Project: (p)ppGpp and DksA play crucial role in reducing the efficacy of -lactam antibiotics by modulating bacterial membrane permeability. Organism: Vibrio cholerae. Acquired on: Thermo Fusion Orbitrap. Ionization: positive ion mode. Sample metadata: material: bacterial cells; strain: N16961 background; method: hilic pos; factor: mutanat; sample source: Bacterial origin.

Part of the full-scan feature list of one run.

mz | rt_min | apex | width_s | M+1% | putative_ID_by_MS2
911.0076 | 7.38 | 1.4e5 | 9 | - |
703.4767 | 7.38 | 1.4e5 | 9 | - |
683.9868 | 7.38 | 1.4e5 | 9 | 50 |
907.9825 | 7.38 | 1.4e5 | 7 | - |
785.4795 | 7.38 | 1.3e5 | 9 | - |
878.9617 | 7.38 | 1.3e5 | 9 | - |
765.9896 | 7.38 | 1.2e5 | 7 | - |
855.0003 | 7.38 | 1.1e5 | 7 | - |
919.9637 | 7.38 | 1.0e5 | 9 | - |
797.4604 | 7.38 | 9.5e4 | 9 | - |
715.4575 | 7.38 | 9.4e4 | 9 | - |
826.4814 | 7.38 | 9.3e4 | 9 | - |
993.0111 | 7.38 | 9.1e4 | 9 | - |
934.9689 | 7.38 | 9.0e4 | 9 | - |
972.9458 | 7.38 | 8.8e4 | 9 | - |
950.9641 | 7.38 | 8.8e4 | 11 | - |
631.0048 | 7.38 | 8.7e4 | 7 | - |
448.9785 | 7.41 | 1.0e6 | 16 | 10 |
530.9816 | 7.41 | 5.4e5 | 12 | 14 |
612.9846 | 7.41 | 2.8e5 | 9 | - |
694.9878 | 7.41 | 2.1e5 | 9 | - |
575.9767 | 7.41 | 1.8e5 | 9 | - |
616.9779 | 7.41 | 1.5e5 | 7 | - |
534.9751 | 7.41 | 1.5e5 | 7 | - |
546.9558 | 7.41 | 1.5e5 | 12 | - |
776.9910 | 7.41 | 1.3e5 | 7 | - |
710.9618 | 7.41 | 1.2e5 | 9 | - |
751.9630 | 7.41 | 1.2e5 | 7 | - |
628.9589 | 7.41 | 1.0e5 | 9 | - |
657.9797 | 7.41 | 1.0e5 | 7 | - |
800.9522 | 7.41 | 9.2e4 | 9 | - |
268.9444 | 7.41 | 8.9e4 | 11 | - |
669.9603 | 7.41 | 8.8e4 | 9 | - |
284.9725 | 7.44 | 2.9e6 | 18 | 6 |
366.9755 | 7.44 | 1.5e6 | 16 | 9 |
390.9367 | 7.44 | 2.4e5 | 7 | - |
554.9428 | 7.44 | 2.0e5 | 16 | - |
636.9456 | 7.44 | 1.7e5 | 7 | - |
718.9490 | 7.44 | 1.6e5 | 12 | - |
472.9397 | 7.44 | 1.6e5 | 7 | - |
352.9599 | 7.44 | 1.0e5 | 16 | - |
382.9495 | 7.44 | 8.6e4 | 5 | - |
234.9178 | 7.47 | 3.2e5 | 7 | - |
120.9663 | 7.47 | 2.0e5 | 11 | - |
274.9103 | 7.47 | 1.9e5 | 11 | - |
168.9461 | 7.47 | 1.7e5 | 12 | - |
300.9463 | 7.47 | 1.4e5 | 7 | - |
266.9231 | 7.47 | 1.3e5 | 7 | - |
132.9050 | 7.47 | 1.2e5 | 5 | - |
144.9276 | 7.50 | 6.4e5 | 11 | - |
250.8918 | 7.50 | 1.3e5 | 7 | - |
218.9433 | 7.50 | 1.2e5 | 12 | - |
184.9200 | 7.50 | 1.0e5 | 7 | - |
78.9558 | 7.50 | 9.1e4 | 16 | - |
136.9402 | 7.56 | 1.1e5 | 37 | - |
160.9014 | 7.65 | 2.0e5 | 48 | - |
147.1129 | 8.54 | 1.3e5 | 12 | 8 |
175.1190 | 8.60 | 9.9e4 | 14 | 6 | Arginine, C6H14N4O2 [M+H]+
157.1701 | 10.78 | 5.7e5 | 37 | 1 | 4-Amino-2,2,6,6-tetramethylpyridine, C9H20N2 [M+H]+
176.8753 | 11.37 | 1.6e5 | 809 | - |
140.0020 | 14.21 | 9.9e4 | 695 | - |
304.2483 | 17.97 | 1.1e5 | 346 | - | C16H30O4 [M+NH4]+
464.1431 | 18.12 | 2.5e5 | 302 | - |
419.3157 | 18.18 | 1.1e5 | 742 | - | C26H43O4+
139.1118 | 18.23 | 1.1e5 | 353 | - | Isophorone, C9H14O [M+H]+
462.1469 | 18.32 | 1.2e6 | 303 | 29 |
445.1202 | 18.50 | 1.0e5 | 287 | - |
122.0813 | 18.80 | 8.8e4 | 477 | - |
276.1959 | 19.54 | 8.9e4 | 14 | 18 |
526.4314 | 19.59 | 1.6e5 | 9 | 27 |
570.4577 | 19.59 | 1.3e5 | 9 | 33 | C29H64NO9+
614.4839 | 19.59 | 9.9e4 | 9 | 41 |
468.3896 | 19.59 | 8.2e4 | 9 | 26 |
512.4158 | 19.59 | 8.1e4 | 9 | 33 |
279.1592 | 19.62 | 3.7e5 | 11 | 17 |
482.4052 | 19.62 | 1.4e5 | 9 | 28 | C25H56NO7+
149.0234 | 19.62 | 1.4e5 | 12 | 8 | C8H5O3+
438.3790 | 19.62 | 1.1e5 | 9 | 26 |
317.1150 | 19.62 | 1.0e5 | 9 | 19 |
540.4471 | 19.62 | 8.1e4 | 9 | 33 | C28H62NO8+
496.4209 | 19.62 | 8.1e4 | 9 | 26 |
297.0583 | 19.65 | 4.1e5 | 9 | 11 |
116.0529 | 19.65 | 1.2e5 | 9 | - |
391.2844 | 19.68 | 1.4e5 | 12 | 22 |
371.3157 | 19.68 | 1.3e5 | 14 | 23 | Di(2-ethylhexyl) adipate, C22H42O4 [M+H]+
680.4802 | 19.95 | 2.2e5 | 21 | 48 |
663.4537 | 19.95 | 8.0e4 | 21 | 50 |
532.4395 | 19.98 | 2.7e5 | 21 | 32 |
553.3688 | 19.98 | 1.7e5 | 20 | 33 |
242.2844 | 20.27 | 1.3e6 | 9 | 18 | Tetrabutylammonium, C16H36N [M]+
130.1591 | 20.84 | 8.1e4 | 34 | 11 | C8H20N+
432.2382 | 20.98 | 9.1e4 | 16 | 20 |
393.2861 | 21.07 | 8.9e4 | 18 | - |
